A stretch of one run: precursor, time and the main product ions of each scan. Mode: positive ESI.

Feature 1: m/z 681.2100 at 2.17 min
{"m_z": [97.0330,129.0434,152.0750,199.1024,258.0970,287.1290,288.1285,293.0187,343.0996,361.1128,372.2054,406.2006,482.7355,487.1523,504.5367,505.1608,519.1700,519.1886,519.2034,523.1640,524.1733,537.2034,538.1833,638.2409,664.2360,669.1565,673.7126,681.2192], "I": [1,1,1,1,1,1,2,1,1,2,2,1,1,1,1,1,2,2,1,17,1,1,1,1,1,1,1,100]}

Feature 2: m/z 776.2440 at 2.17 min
{"m_z": [91.0431,97.0338,127.0397,145.0500,163.0632,173.0435,271.0869,287.1251,288.1241,289.1013,307.1033,329.0924,331.0674,449.1823,450.1798,471.1648,491.1363,491.1609,542.1765,542.6759,543.1843,614.1929,614.6963,614.7141,615.2067,623.2052,635.1802,695.2215,695.7236,696.2171,696.2470,696.7353,744.2430,755.2674,768.2572,776.2412], "I": [6,7,26,31,16,6,6,42,7,6,17,7,5,42,5,8,18,5,19,11,6,7,5,9,8,6,7,100,55,13,7,7,5,5,5,32]}

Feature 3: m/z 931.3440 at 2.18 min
{"m_z": [127.0258,127.0416,159.0712,163.0562,287.1230,288.1416,297.1030,305.0879,321.1200,361.7002,431.1465,445.1722,449.1788,449.1987,450.1747,575.2196,607.2371,607.2518,608.2358,608.2576,609.2203,612.6476,613.2194,625.2347,632.1639,669.1364,719.2512,726.2482,769.2875,770.2657,770.3026,771.2646,811.3080,852.1841,899.3468,931.3439], "I": [1,1,1,3,17,2,1,1,2,2,1,2,11,2,3,1,15,6,3,1,1,5,2,3,1,2,2,1,48,4,12,1,2,2,1,100]}

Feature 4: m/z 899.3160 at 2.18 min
{"m_z": [127.0375,145.0466,233.0914,269.1127,279.1003,287.1234,288.1296,307.1125,398.1376,403.1363,406.2067,431.1681,449.1763,453.9299,460.0043,543.1555,547.1627,576.2123,593.2241,594.2066,594.2482,595.1971,612.2268,637.1891,637.7093,670.0023,737.2835,738.2875,755.2546,755.2979,756.2792,879.0440,882.2814,890.5975,895.0707,899.3131], "I": [3,2,3,3,2,9,3,2,2,1,1,15,14,1,3,2,2,2,41,5,5,3,2,2,2,2,2,2,9,2,2,2,3,2,2,100]}

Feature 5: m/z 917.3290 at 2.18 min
{"m_z": [127.0405,145.0488,287.1239,307.1024,431.1729,433.1349,433.1567,449.1760,450.1758,451.1404,593.2185,594.2297,611.2272,612.2313,755.2708,756.2761,917.3226], "I": [2,2,17,9,2,3,1,58,6,1,11,3,30,5,33,9,100]}

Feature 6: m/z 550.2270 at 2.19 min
{"m_z": [127.0426,162.0782,226.1428,244.1547,245.1608,310.9045,325.0879,370.2001,388.1764,397.1676,404.2168,406.2056,407.2099,532.2410,533.2321], "I": [8,4,4,100,10,2,2,2,4,4,4,99,12,11,3]}

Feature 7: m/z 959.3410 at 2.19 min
{"m_z": [127.0442,185.0923,186.0978,241.0716,271.0936,307.1039,307.1198,329.1353,330.1402,347.1452,348.1502,491.1898,492.1925,635.2219,653.2315,653.2552,654.2454,797.2492,797.2748,797.3000,959.3323], "I": [3,100,3,3,3,5,2,13,2,60,8,33,11,2,20,14,5,2,5,5,49]}

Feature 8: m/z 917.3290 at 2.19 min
{"m_z": [127.0396,253.0686,271.0802,287.1136,287.1244,307.1018,307.1175,431.1725,433.1409,449.1774,450.1821,451.1390,469.1652,593.2170,594.2294,611.2308,612.2249,612.2494,613.2034,755.2601,755.2814,756.2576,756.2806,917.3245], "I": [3,3,2,5,14,10,2,2,3,71,8,2,1,10,2,27,4,4,4,9,19,2,6,100]}

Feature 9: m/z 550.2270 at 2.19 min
{"m_z": [85.0284,144.0631,162.0795,226.1488,244.1543,245.1597,325.0921,369.1326,370.1851,406.2060,407.1993,407.2142,514.2383,532.2336,532.2663,533.2556], "I": [2,2,5,8,100,7,5,3,3,85,5,11,2,18,2,5]}

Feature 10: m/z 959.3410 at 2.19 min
{"m_z": [127.0409,145.0503,170.0923,185.0925,186.0940,186.1042,271.0839,307.1008,307.1130,329.1355,330.1482,347.1450,348.1406,348.1587,433.1349,449.1780,491.1893,492.1877,492.2046,493.1994,653.2367,653.2642,654.2338,654.2649,797.2875,798.2858,949.4427,959.3282], "I": [4,7,2,100,8,4,3,11,4,16,3,71,2,12,3,2,45,5,3,3,21,10,4,6,8,5,2,68]}

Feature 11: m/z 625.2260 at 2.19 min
{"m_z": [287.1230,288.1291,326.0692,449.1796,450.1781,450.1947,463.1904,463.2105,464.2036], "I": [100,8,2,24,3,3,28,9,3]}

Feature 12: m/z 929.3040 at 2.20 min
{"m_z": [97.0299,145.0484,163.0665,253.0597,259.7342,271.0735,287.1203,287.1306,288.1256,289.0972,307.1051,307.1144,314.1125,449.1803,450.1824,471.1610,475.1187,637.1835,695.2263,695.7323,755.2688,756.2839,767.2365,776.2324,776.2764,776.7435,776.7688,777.7717,797.2181,848.2365,848.2720,848.7664,848.7919,849.2834,917.3233,929.3036], "I": [2,6,10,3,3,3,6,6,4,3,6,3,3,28,4,3,3,3,4,4,7,6,4,4,3,5,5,2,5,3,10,8,8,3,2,100]}

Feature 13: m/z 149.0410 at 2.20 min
{"m_z": [51.0198,79.0260,79.0369,82.0502,89.9452,91.0455,92.0464,93.0486,94.0440,94.0627,104.0511,106.0508,106.0564,107.0510,107.0586,110.0287,117.0436,119.0617,120.0568,121.0730,131.0648,131.0719], "I": [5,4,4,5,4,5,5,11,11,11,5,4,5,10,17,8,6,100,4,5,8,7]}

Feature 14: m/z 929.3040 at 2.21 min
{"m_z": [127.0396,145.0514,173.0506,253.0733,271.0820,273.1072,287.1186,287.1413,289.0869,307.1047,431.1677,449.1803,450.1713,543.1735,588.2104,591.0782,593.2194,605.6643,611.2363,614.7260,623.2291,635.1769,695.2189,725.8583,755.2714,776.2537,776.7462,777.2552,797.2305,848.2698,848.7474,848.7745,849.2495,849.2852,849.7904,929.3003], "I": [5,7,3,4,7,2,4,4,3,9,5,17,3,4,3,2,6,2,6,3,3,6,4,2,12,7,8,4,3,19,4,20,6,3,3,100]}

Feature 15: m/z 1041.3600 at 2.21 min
{"m_z": [202.0951,249.0911,254.0655,307.0954,321.1137,397.1039,428.1540,429.1464,429.1663,430.1512,431.1711,449.2002,573.1940,593.2122,613.1839,646.6039,713.7169,718.2380,719.2499,735.2472,736.2352,737.2419,739.2098,752.2799,861.2743,925.7596,948.7795,951.8238,987.2183,991.8120,1021.3008,1023.3380,1023.3655,1024.3306,1032.7607,1041.3497], "I": [1,2,1,2,1,1,2,7,3,1,2,4,1,1,1,2,1,1,1,11,3,2,1,1,2,2,1,1,2,1,1,2,4,4,1,100]}

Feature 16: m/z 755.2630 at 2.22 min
{"m_z": [127.0383,145.0515,271.0872,287.1239,288.1260,307.0963,431.1689,432.1717,449.1768,450.1760,450.1967,593.2175,594.2051,594.2261,611.2294,612.2186,612.2330,612.2526,755.2689], "I": [3,5,3,96,10,2,16,5,100,12,4,54,3,9,19,2,7,4,41]}

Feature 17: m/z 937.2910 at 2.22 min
{"m_z": [127.0432,145.0538,163.0571,271.0791,287.1120,287.3414,292.0627,307.0987,307.1171,308.0980,415.1351,449.1815,449.2042,451.1566,469.1616,550.1710,593.2072,604.6677,611.2021,613.1967,631.1944,631.6889,632.1930,708.3395,721.2137,721.7355,728.7374,784.2329,784.7249,784.7418,818.2997,838.8403,856.7446,858.7862,859.3002,937.2822], "I": [6,2,2,1,1,1,1,4,3,2,2,2,1,4,2,3,1,1,2,2,7,2,2,1,1,2,1,5,3,5,1,2,4,1,2,100]}

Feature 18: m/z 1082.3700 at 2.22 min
{"m_z": [145.0500,253.0677,287.1183,287.1339,307.0992,308.1017,308.1184,433.1272,434.1299,449.1760,450.1780,451.1380,451.1655,453.1380,469.1445,469.1609,470.1586,611.2208,613.1964,613.2081,614.2043,635.2043,740.2485,848.2515,917.3420,928.9514,929.2955,929.8397,930.2980,941.2878,1001.2962,1001.7981,1001.8303,1002.2877,1002.3416,1071.3000], "I": [20,11,20,23,100,24,11,18,25,96,24,17,23,19,17,26,12,26,14,31,22,29,14,12,10,15,14,15,15,23,11,13,25,20,45,14]}

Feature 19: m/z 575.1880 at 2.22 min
{"m_z": [97.0353,127.0359,145.0529,251.1018,252.1059,269.1143,270.1174,413.1541,414.1488,431.1630,557.1971,575.1890], "I": [3,3,4,32,4,100,16,7,4,4,5,2]}

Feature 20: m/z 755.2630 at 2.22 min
{"m_z": [127.0388,145.0486,145.0594,269.1123,287.1226,288.1306,431.1555,431.1716,432.1652,433.1412,449.1767,450.1746,450.1936,593.2203,594.2281,595.2436,611.2297,612.2299,737.2629], "I": [3,3,4,2,100,7,4,3,2,2,98,8,7,48,9,2,20,4,3]}

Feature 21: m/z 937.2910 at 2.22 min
{"m_z": [145.0517,164.0636,253.0633,271.0811,287.1211,289.0959,306.1140,307.0957,307.1120,308.0995,397.1248,415.1106,433.1373,451.1945,469.1524,469.1699,507.0955,535.1727,550.1597,630.2402,631.1853,631.2098,631.6880,699.1889,703.2011,722.7083,775.2338,784.7502,785.2164,787.7908,845.2681,856.2575,856.7388,856.7692,857.2681,937.2811], "I": [3,1,1,2,2,2,3,5,2,2,1,1,2,1,1,2,1,3,1,1,3,2,1,2,2,1,3,7,3,1,1,2,2,1,1,100]}

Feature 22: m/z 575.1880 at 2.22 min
{"m_z": [191.0846,251.1026,252.1105,269.1132,270.1190,413.1578,431.1579,431.1741], "I": [3,33,3,100,14,3,2,3]}

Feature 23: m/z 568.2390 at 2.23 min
{"m_z": [98.0307,99.0447,112.1115,129.0732,145.0531,159.0714,178.1252,205.0611,208.1364,211.0636,226.1454,228.1627,242.1407,244.1519,244.1607,245.0900,245.1475,262.1606,262.1703,263.1667,264.1137,307.1808,322.1481,372.1328,387.7798,388.1953,389.1458,404.1929,404.2095,405.1972,406.1938,407.2093,460.1103,474.2593,550.2479,551.2544], "I": [7,5,4,5,6,5,47,5,13,6,39,7,11,89,41,9,14,44,35,16,5,6,7,4,8,15,4,25,6,8,7,4,5,5,100,34]}

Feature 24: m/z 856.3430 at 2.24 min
{"m_z": [127.0319,142.1189,145.0495,173.0555,181.9316,193.0609,229.0815,244.1526,266.9875,323.2064,325.1146,389.1319,406.2175,407.1774,407.2153,407.2306,451.0517,534.0365,550.2514,551.2286,593.2259,604.4990,617.1106,631.1790,672.2593,693.2266,776.2698,787.6631,794.2888,834.1849,838.0306,838.2763,838.3292,838.3624,842.9565,856.3422], "I": [1,1,1,1,1,1,1,1,1,1,1,1,5,2,1,1,1,1,1,1,1,1,1,1,1,1,1,1,1,1,1,1,4,1,1,100]}

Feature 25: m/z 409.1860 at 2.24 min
{"m_z": [81.0503,95.0539,108.0432,112.1192,115.0409,117.0633,128.0404,129.0456,130.0617,144.0641,144.0721,145.0716,146.0686,146.0805,147.0537,147.0708,148.0355,162.0672,163.0741,163.0862,164.0756,164.0864,165.0825,188.0898,189.0832,227.1544,232.0641,244.1546,245.1552,245.1715,246.1584,246.1711,247.1598,251.8618,295.1826,363.1408], "I": [5,7,5,5,10,6,6,5,4,11,4,30,9,7,5,7,5,5,5,9,10,6,4,4,9,17,5,66,100,41,58,14,62,5,7,4]}

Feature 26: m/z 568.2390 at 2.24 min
{"m_z": [127.0394,144.0667,178.1106,178.1247,179.1303,190.1237,208.1339,226.1429,226.1547,242.1406,242.1526,243.1425,244.1529,244.1702,245.1557,245.1657,262.1640,263.1647,330.1176,360.1917,388.1086,388.1939,404.2017,405.1959,406.1227,406.2156,407.2037,407.2240,411.1514,521.2211,523.0892,532.2349,550.1860,550.2514,551.1973,551.2573], "I": [5,4,3,10,4,3,4,11,8,10,4,3,50,9,5,3,19,12,6,3,3,4,4,4,5,15,4,3,3,4,7,7,4,100,8,12]}

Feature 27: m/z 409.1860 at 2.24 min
{"m_z": [57.0362,82.0301,84.0512,91.0353,92.0421,97.0512,113.1152,119.0537,142.1225,143.1231,144.0617,144.0689,145.0674,146.0669,162.0780,164.0823,165.0499,165.0848,184.0975,188.0945,227.1491,229.1436,229.1581,242.1362,244.1543,244.1646,245.1562,245.1668,246.1525,246.1664,247.1620,248.1672,262.1346,289.1151,321.0642,391.1085], "I": [12,5,6,5,5,9,6,6,9,7,20,11,9,9,20,11,8,10,4,7,5,5,8,4,42,13,84,30,37,96,100,16,7,9,11,5]}

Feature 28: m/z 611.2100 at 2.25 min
{"m_z": [127.0396,287.1228,288.1281,449.1753,450.1728,450.1924], "I": [2,100,12,48,4,4]}

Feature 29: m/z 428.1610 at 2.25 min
{"m_z": [127.0404,147.0937,151.0411,154.0517,157.0455,197.1359,203.0540,204.0548,207.0601,207.0704,215.0563,218.1119,219.0863,225.0169,230.1046,248.0780,248.1263,249.1229,250.0830,251.1105,265.1176,266.1170,266.1334,267.0943,275.0662,286.0991,301.0892,312.2148,317.0834,329.0884,330.0763,331.0985,345.1034,346.1152,394.1646,398.1828], "I": [3,3,4,3,3,4,100,5,2,5,4,5,2,5,7,2,34,3,3,6,3,6,3,22,3,3,3,2,19,15,3,2,5,3,3,7]}

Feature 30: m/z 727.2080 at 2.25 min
{"m_z": [138.0684,173.0276,228.0893,229.0774,244.0694,244.1534,254.0514,287.1297,326.0643,326.0785,406.2090,407.0934,407.1085,415.1750,449.1690,469.1417,469.4756,479.1335,537.1848,550.1534,560.1348,560.1527,560.1738,560.6409,565.2334,571.1701,571.5087,571.8356,622.2014,631.7116,632.1620,671.2473,673.2006,673.5266,673.8569,703.2078], "I": [16,16,27,19,16,19,34,50,27,73,53,40,74,22,16,38,65,18,100,16,27,74,59,37,27,32,58,43,22,29,17,19,29,74,20,17]}

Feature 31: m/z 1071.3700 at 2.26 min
{"m_z": [141.0013,145.0514,163.0598,253.0679,253.0782,272.0851,287.1200,307.1032,307.1156,308.1082,308.1213,433.1367,446.1649,449.1857,469.1548,499.1215,518.8088,593.2276,595.1851,596.1736,611.2289,612.2410,613.1924,613.2269,614.2024,666.2393,739.2283,755.2646,757.2639,899.3112,899.3336,917.3419,919.3266,1064.3657,1066.6494,1066.9700], "I": [8,10,12,16,18,8,12,100,24,11,9,13,8,8,10,14,7,10,14,12,56,17,42,13,14,12,9,44,11,10,9,7,8,10,7,9]}

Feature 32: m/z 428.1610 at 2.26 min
{"m_z": [126.0541,146.0606,149.0355,165.0299,165.0558,166.0805,189.0736,189.1170,199.0540,203.0529,207.0741,208.1451,218.1127,230.1020,231.0768,236.1244,239.0986,242.1644,248.1289,249.0949,265.1269,267.0961,276.1038,281.1280,292.1148,311.1248,317.0908,317.1982,329.0852,345.1064,345.1196,365.0996,398.1772,398.1907,411.1895,421.1476], "I": [6,6,5,6,9,7,9,7,5,100,6,12,9,17,6,8,7,10,36,11,6,36,17,6,8,9,10,9,14,9,17,6,6,7,6,5]}

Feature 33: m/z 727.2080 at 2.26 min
{"m_z": [113.0605,144.0693,145.0532,244.1461,244.1554,317.0602,326.0691,326.0790,326.0916,335.0840,407.1001,408.1191,418.0065,422.1691,469.1307,479.1172,479.1371,480.1263,489.1091,537.1803,537.2005,538.1935,560.1473,560.6389,561.1555,571.1777,571.5029,571.5258,593.2394,658.1833,673.2289,673.5289,673.5588,673.8630,704.2083,710.3016], "I": [23,18,27,22,69,17,69,72,65,19,97,54,22,30,93,26,42,29,27,22,50,30,87,41,53,66,100,36,41,19,25,40,32,22,25,25]}

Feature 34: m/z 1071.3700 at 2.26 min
{"m_z": [97.0305,127.0393,128.0430,147.0497,165.0733,173.0450,253.0689,254.0860,271.0876,289.0905,290.0952,307.1040,395.0922,433.1329,449.1689,449.1879,452.1369,479.1451,541.1455,577.1797,590.1889,603.1923,611.1915,611.2165,611.2365,612.2261,613.2349,614.2000,632.1888,647.8592,686.1909,739.2161,755.2787,885.2652,1062.3737,1071.3541], "I": [16,11,7,8,7,8,15,16,23,24,10,100,11,11,18,11,12,17,12,14,7,7,8,10,17,8,9,10,9,24,7,10,25,7,8,17]}

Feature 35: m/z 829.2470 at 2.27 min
{"m_z": [97.0337,180.0886,271.0715,287.1179,287.1421,288.1290,326.0750,407.0960,424.9868,449.1716,479.1190,560.1449,560.6522,632.1505,632.1699,632.6640,673.2059,673.5377,673.8564,713.1935,713.2135,713.6934,722.2029,727.2266,727.5518,727.8682,740.7119,775.2145,775.2363,775.2684,775.5775,775.8891,776.2361,784.2578,785.2089,829.2545], "I": [14,12,16,17,15,18,23,14,12,13,33,31,40,18,11,21,37,48,12,63,17,46,11,14,16,11,9,18,33,12,64,43,27,12,24,100]}

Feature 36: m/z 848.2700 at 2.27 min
{"m_z": [97.0329,127.0380,127.0453,163.0571,163.0720,190.0560,241.0718,269.0971,272.0848,287.1195,287.1345,288.1250,307.1080,309.1145,356.1208,449.1757,449.1938,471.1514,491.1365,492.1285,523.0687,542.1595,593.2045,614.2149,635.2006,639.6805,686.2233,757.2885,767.2403,767.7501,768.2438,776.2651,794.9121,797.2629,813.2573,848.2684], "I": [11,7,21,7,6,7,9,8,8,30,47,13,12,9,6,32,12,7,9,12,6,8,12,13,20,6,8,11,15,34,11,6,10,7,7,100]}

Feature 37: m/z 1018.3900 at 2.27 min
{"m_z": [76.0460,163.0621,253.0671,329.1080,334.1469,351.7811,378.1748,406.1970,406.2140,407.2119,416.1185,442.8596,530.6505,550.2438,575.1683,578.2397,621.6937,685.2797,711.2064,712.2771,762.2532,766.2733,783.2194,787.3369,793.2223,829.2358,841.2642,850.2844,864.2198,864.7326,887.2790,919.3497,958.3250,973.2418,1001.3350,1018.3939], "I": [1,1,1,1,1,1,1,1,1,1,1,1,1,1,1,1,1,1,1,1,1,1,2,1,1,1,1,1,1,1,1,1,1,1,2,100]}

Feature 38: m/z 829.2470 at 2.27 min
{"m_z": [97.0284,145.0475,287.1288,326.0763,407.1031,449.1774,479.1093,479.1261,523.1395,560.1444,560.6495,561.1575,571.8575,593.2392,632.1717,673.1877,673.2163,673.5311,673.5513,673.8784,713.1964,713.7038,714.1846,721.2177,727.5469,727.8939,756.2923,775.2228,775.5555,775.8967,776.2245,776.5607,829.2537], "I": [10,11,36,69,41,27,35,32,10,81,35,16,11,16,69,56,25,31,10,40,90,32,12,11,11,11,14,31,51,39,38,12,100]}

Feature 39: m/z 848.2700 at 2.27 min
{"m_z": [91.0477,97.0271,127.0399,158.0628,173.0486,271.0804,287.1242,308.1180,391.1322,449.1799,450.1721,473.1402,474.1326,491.1447,515.7230,534.1734,614.1913,614.7023,635.1832,655.1882,695.2255,695.7252,755.2771,767.2371,767.7343,767.7673,768.2346,768.2675,776.7540,779.2190,781.9240,798.2526,799.2502,836.5817,839.2733,848.2708], "I": [4,4,8,6,5,5,42,4,5,22,7,5,4,7,4,6,8,9,4,6,7,17,7,23,23,4,9,5,9,4,4,9,6,19,7,100]}

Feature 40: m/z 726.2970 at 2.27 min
{"m_z": [145.0503,159.0627,159.0699,194.1014,234.0693,244.1542,245.1583,247.0917,258.1141,259.1339,378.4466,406.2070,406.2257,407.2161,416.1937,431.1531,447.1703,468.4841,473.0996,479.1269,484.9902,492.1636,526.5885,532.2334,537.1799,549.1427,564.2742,565.2754,571.1651,571.1796,591.1332,625.1705,654.3754,673.2020,703.7111,708.2711], "I": [15,16,9,13,12,100,14,15,8,25,9,61,21,23,11,9,8,18,10,14,9,12,9,11,15,13,27,16,8,12,9,11,9,35,16,16]}

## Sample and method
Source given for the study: cover crops
Preparation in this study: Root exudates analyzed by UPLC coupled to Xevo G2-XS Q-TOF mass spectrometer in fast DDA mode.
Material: root exudate
Dataset: CoverCrop RootExudates LCMS/MS DDA
